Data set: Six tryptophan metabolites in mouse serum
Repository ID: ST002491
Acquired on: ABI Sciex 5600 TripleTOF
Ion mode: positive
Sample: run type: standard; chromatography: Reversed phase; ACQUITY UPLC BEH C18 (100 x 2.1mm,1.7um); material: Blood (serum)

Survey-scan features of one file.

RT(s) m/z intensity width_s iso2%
682 123.9644 6.9e1 36 -
682 82.0136 5.6e1 38 -
684 55.0080 3.2e2 138 -
684 109.1015 6.7e1 24 -
687 303.1516 8.1e1 14 -
689 673.2313 1.6e2 24 -
689 805.5613 1.6e2 26 -
689 183.9620 1.2e2 19 -
689 174.9554 9.8e1 40 -
691 266.1727 5.3e2 12 -
691 784.5769 3.5e2 10 -
691 255.0577 3.0e2 14 -
691 374.2245 2.9e2 12 -
691 243.8847 2.8e2 10 -
691 283.1527 2.6e2 14 -
691 235.1299 2.6e2 14 -
691 332.2106 2.3e2 14 -
691 256.0781 2.2e2 12 -
691 445.2430 2.2e2 38 -
691 184.8840 2.1e2 10 -
691 139.1114 2.0e2 14 -
691 53.8445 1.9e2 67 -
691 396.2632 1.9e2 38 -
691 295.1902 1.9e2 36 -
691 382.2804 1.9e2 14 -
691 275.8893 1.9e2 55 -
691 285.2793 1.6e2 36 -
691 155.0687 1.6e2 29 -
691 301.1409 1.4e2 48 -
691 165.0908 1.4e2 33 -
691 69.0447 1.2e2 57 -
691 569.3887 9.9e1 26 -
691 154.9662 9.5e1 57 -
691 402.2181 8.3e1 26 -
691 217.8595 8.2e1 31 -
691 191.1050 5.8e1 12 -
694 568.3407 4.3e2 36 -
694 341.1585 3.1e2 31 -
699 273.2560 1.6e2 17 -
699 286.1345 9.7e1 19 -
699 324.2000 9.3e1 26 -
701 383.1824 4.7e2 21 -
701 211.1696 3.6e2 14 -
701 268.1893 3.3e2 14 -
701 193.1581 3.3e2 17 -
701 477.3650 2.1e2 10 -
701 266.1518 1.8e2 24 -
701 227.1261 1.7e2 26 -
701 384.2956 1.6e2 17 -
701 175.1472 1.5e2 14 -
701 483.3534 1.4e2 14 -
701 296.8627 1.2e2 19 -
701 56.0494 1.2e2 64 -
701 553.3607 8.5e1 10 -
701 258.1413 7.3e1 26 -
701 533.3245 6.9e1 10 -
703 387.2366 5.4e2 12 -
703 337.2256 3.7e2 12 -
703 486.2787 3.2e2 45 -
703 133.9282 3.1e2 69 -
703 381.3511 2.7e2 21 -
703 415.2403 2.7e2 29 -
703 467.3217 2.5e2 43 -
703 101.0599 2.2e2 12 -
703 442.3384 2.1e2 26 -
703 372.1048 2.0e2 14 -
703 277.1428 2.0e2 24 -
703 223.1326 2.0e2 12 -
703 139.9867 1.9e2 12 -
703 237.1471 1.8e2 12 -
703 271.1151 1.7e2 17 -
703 468.3204 1.7e2 19 -
703 481.2645 1.4e2 36 -
703 179.1068 1.4e2 21 -
703 144.9826 1.2e2 64 -
703 219.8981 1.2e2 38 -
703 59.0493 1.1e2 33 -
703 69.0110 1.1e2 67 -
703 101.9641 1.0e2 74 -
703 151.0356 1.0e2 31 -
703 215.0880 9.2e1 14 -
703 205.0873 7.5e1 12 -
703 253.9087 7.3e1 12 -
706 158.1535 1.1e3 10 -
706 521.3415 2.2e2 33 -
706 311.1828 1.4e2 24 -
706 267.1595 1.1e2 38 -
708 125.0931 8.1e1 48 -
708 323.1466 7.4e1 29 -
713 279.0938 2.0e2 29 -
713 303.8819 1.8e2 38 -
713 367.2052 1.5e2 17 -
713 293.1712 1.5e2 17 -
713 239.1273 9.2e1 21 -
715 520.3405 7.2e2 26 -
715 427.2078 5.1e2 33 -
715 341.0954 3.2e2 12 -
715 365.1363 3.2e2 14 -
715 172.9769 3.0e2 48 -
715 249.1832 2.8e2 12 -
715 261.1316 2.7e2 14 -
715 374.2230 2.5e2 7 -
715 209.1536 2.5e2 21 -
715 295.1527 2.2e2 19 -
715 313.1428 1.8e2 12 -
718 225.1479 1.8e2 14 -
718 343.1317 1.2e2 14 -
722 570.3910 1.6e2 21 -
722 321.1657 1.5e2 29 -
725 353.1548 3.1e2 17 -
725 475.2880 2.4e2 29 -
725 548.2767 2.1e2 14 -
725 301.0767 1.8e2 21 -
725 542.3930 1.5e2 24 -
725 414.2694 1.4e2 33 -
725 115.0751 9.6e1 50 -
727 343.1773 4.8e2 36 -
727 395.2632 4.3e2 14 -
727 415.2277 3.5e2 17 -
727 407.2536 3.4e2 29 -
727 445.2774 3.0e2 26 -
727 135.9254 1.5e2 19 -
727 236.9381 1.5e2 10 -
729 230.2480 1.4e3 7 -
729 384.2967 3.7e2 17 -
729 115.9632 2.6e2 138 -
729 333.2021 2.6e2 24 -
729 305.1588 2.5e2 40 -
729 309.1684 2.3e2 45 -
729 311.1841 1.8e2 17 -
729 299.1864 1.6e2 21 -
729 123.0974 1.6e2 64 -
729 335.1826 1.4e2 31 -
732 302.1668 1.5e2 33 -
734 291.1568 1.7e2 17 -
734 207.1358 1.4e2 31 -
734 195.1009 1.3e2 50 -
737 272.2575 1.5e3 7 -
737 113.0591 5.0e2 12 -
737 294.2036 4.2e2 29 -
737 505.3341 3.5e2 19 -
737 454.2999 3.2e2 26 -
737 308.2028 2.9e2 19 -
737 351.2383 2.8e2 24 -
739 348.2019 1.4e3 10 -
739 149.0230 1.3e3 12 -
739 518.3211 7.1e2 12 -
739 367.2690 5.0e2 33 -
739 182.9620 4.6e2 71 -
739 417.2412 4.1e2 21 -
739 335.2185 3.9e2 26 -
739 376.2330 3.2e2 17 -
739 293.2009 3.2e2 52 -
739 307.1875 2.3e2 31 -
739 289.1373 2.2e2 31 -
741 221.1524 1.9e2 48 -
744 748.5235 4.4e2 12 -
744 267.1580 2.4e2 21 -
744 440.2869 2.2e2 26 -
744 227.1643 2.2e2 12 -
746 485.2371 1.5e3 17 -
746 223.0635 1.5e3 10 -
746 480.2804 1.4e3 12 -
746 590.3213 2.6e2 10 -
748 126.9609 5.7e2 21 -
748 529.2629 4.3e2 29 -
748 313.9059 3.3e2 52 -
748 279.1595 3.2e2 38 -
748 583.3252 3.1e2 26 -
748 197.1534 2.3e2 29 -
751 595.2546 5.0e2 26 -
751 293.1769 4.3e2 17 -
751 372.3631 3.9e2 45 -
751 410.2704 3.5e2 19 -
751 793.0496 3.5e2 19 -
751 355.1646 2.8e2 21 -
751 191.1255 2.7e2 19 -
751 223.9884 2.1e2 48 -
753 383.3674 9.7e2 67 -
753 393.2284 5.4e2 19 -
753 369.1906 3.4e2 19 -
753 881.4764 3.2e2 19 -
753 775.5745 3.0e2 14 -
753 263.1624 2.7e2 40 -
753 265.1798 2.6e2 24 -
753 214.1803 1.9e2 50 -
756 140.0678 4.8e2 57 -
756 277.1784 4.5e2 29 -
756 875.5009 3.9e2 19 -
758 488.3030 4.0e2 26 -
758 483.3538 2.5e2 19 -
758 173.0782 2.5e2 69 -
760 313.1619 6.4e2 64 -
760 767.5746 4.2e2 26 -
760 476.3127 3.8e2 19 -
760 150.1270 2.9e2 50 -
760 299.1440 2.8e2 17 -
760 821.5338 2.5e2 14 -
763 788.5471 3.9e2 19 -
763 281.1733 3.8e2 21 -
